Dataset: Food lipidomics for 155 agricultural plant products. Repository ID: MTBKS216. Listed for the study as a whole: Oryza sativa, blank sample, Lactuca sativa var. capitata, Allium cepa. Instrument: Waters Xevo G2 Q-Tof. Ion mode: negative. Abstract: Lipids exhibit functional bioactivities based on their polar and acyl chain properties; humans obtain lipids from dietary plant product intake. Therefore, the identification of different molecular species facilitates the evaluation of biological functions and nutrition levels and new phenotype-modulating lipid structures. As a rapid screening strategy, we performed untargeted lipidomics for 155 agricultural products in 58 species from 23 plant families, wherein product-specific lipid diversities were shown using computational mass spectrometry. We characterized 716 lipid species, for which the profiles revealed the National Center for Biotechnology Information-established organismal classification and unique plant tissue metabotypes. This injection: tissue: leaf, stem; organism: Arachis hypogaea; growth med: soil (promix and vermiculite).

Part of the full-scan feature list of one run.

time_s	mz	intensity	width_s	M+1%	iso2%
476	672.461	8.5e2	3	-	-
476	697.488	5.2e2	2	-	-
476	144.880	5.1e2	2	-	-
476	101.933	2.3e2	3	-	-
477	324.710	3.3e2	3	-	-
477	121.040	3.1e2	2	-	-
477	962.776	3.5e2	3	-	-
477	159.975	2.2e2	4	-	-
478	195.810	9.5e2	5	-	-
478	961.750	5.8e2	2	-	-
478	123.056	2.7e2	3	-	-
478	699.499	5.9e2	2	-	-
478	938.529	4.4e2	1	-	-
478	937.529	3.0e2	2	-	-
478	344.183	5.6e2	1	-	-
478	697.478	4.6e2	2	-	-
479	299.202	9.3e2	9	-	-
479	142.882	4.4e2	7	-	-
479	589.563	3.8e2	2	-	-
479	673.485	4.8e2	1	-	-
479	670.458	3.0e2	1	-	-
479	162.841	2.2e2	3	-	-
479	694.452	3.9e2	2	-	-
479	961.768	4.8e2	4	-	-
479	324.712	4.1e2	3	-	-
479	127.046	4.0e2	1	-	-
479	124.051	2.0e2	1	-	-
480	109.038	7.0e2	2	-	-
480	219.848	4.3e2	4	-	-
480	694.464	2.9e2	2	-	-
481	197.810	8.8e2	3	-	-
481	697.486	7.9e2	3	-	-
481	199.806	4.5e2	7	-	-
481	142.883	5.1e2	8	-	-
481	257.816	2.5e2	2	-	-
481	938.539	2.3e2	2	-	-
482	673.474	5.1e2	3	-	-
482	973.788	3.4e2	2	-	-
482	124.054	2.5e2	1	-	-
482	962.765	2.5e2	3	-	-
482	939.529	3.8e2	3	-	-
482	698.472	3.5e2	2	-	-
482	134.038	2.2e2	3	-	-
482	195.811	6.6e2	10	-	-
482	696.483	2.5e2	2	-	-
483	201.803	3.0e2	2	-	-
483	734.469	2.6e2	2	-	-
483	146.033	3.1e2	2	-	-
483	756.443	2.4e2	2	-	-
484	144.881	4.9e2	5	-	-
484	101.938	3.4e2	1	-	-
484	171.065	2.4e2	2	-	-
485	221.843	4.8e2	4	-	-
485	758.469	2.5e2	2	-	-
485	693.465	5.8e2	2	-	-
485	199.802	5.7e2	4	-	-
485	670.451	4.2e2	3	-	-
485	322.713	3.2e2	4	-	-
485	159.980	2.8e2	2	-	-
485	672.476	8.9e2	3	-	-
485	698.482	3.7e2	3	-	-
486	157.049	2.1e2	1	-	-
486	695.455	7.3e2	3	-	-
486	587.508	2.5e2	2	-	-
486	669.450	8.9e2	1	30	-
486	697.478	4.3e2	2	-	-
486	162.836	2.5e2	2	-	-
487	983.794	5.6e2	3	-	-
487	984.769	3.1e2	1	-	-
487	200.855	2.3e2	3	-	-
487	830.573	2.0e2	3	-	-
488	123.056	3.2e2	2	-	-
488	261.894	2.6e2	2	-	-
488	231.933	3.1e2	2	-	-
488	109.044	5.5e2	2	-	-
488	758.455	3.1e2	2	-	-
489	146.878	2.7e2	2	-	-
489	938.535	2.3e2	2	85	-
489	159.979	3.3e2	2	-	-
489	983.814	2.7e2	2	-	-
489	107.025	2.4e2	5	-	-
489	124.052	2.3e2	3	-	-
489	693.456	4.7e2	3	-	-
489	485.287	3.1e2	2	-	-
490	134.037	6.0e2	4	-	-
490	698.496	2.2e2	2	-	-
490	696.461	3.8e2	3	-	-
490	219.845	7.2e2	5	-	-
490	299.209	6.7e2	3	-	-
490	121.041	3.2e2	2	-	-
490	951.525	3.0e2	2	-	-
490	324.720	2.4e2	2	-	-
491	182.839	2.5e2	2	-	-
491	148.053	2.5e2	3	-	-
491	937.537	4.8e2	5	-	-
491	146.969	2.6e2	2	-	-
491	137.033	2.5e2	2	-	-
491	973.869	3.8e2	2	-	-
491	101.936	3.6e2	2	-	-
491	734.449	3.3e2	4	-	-
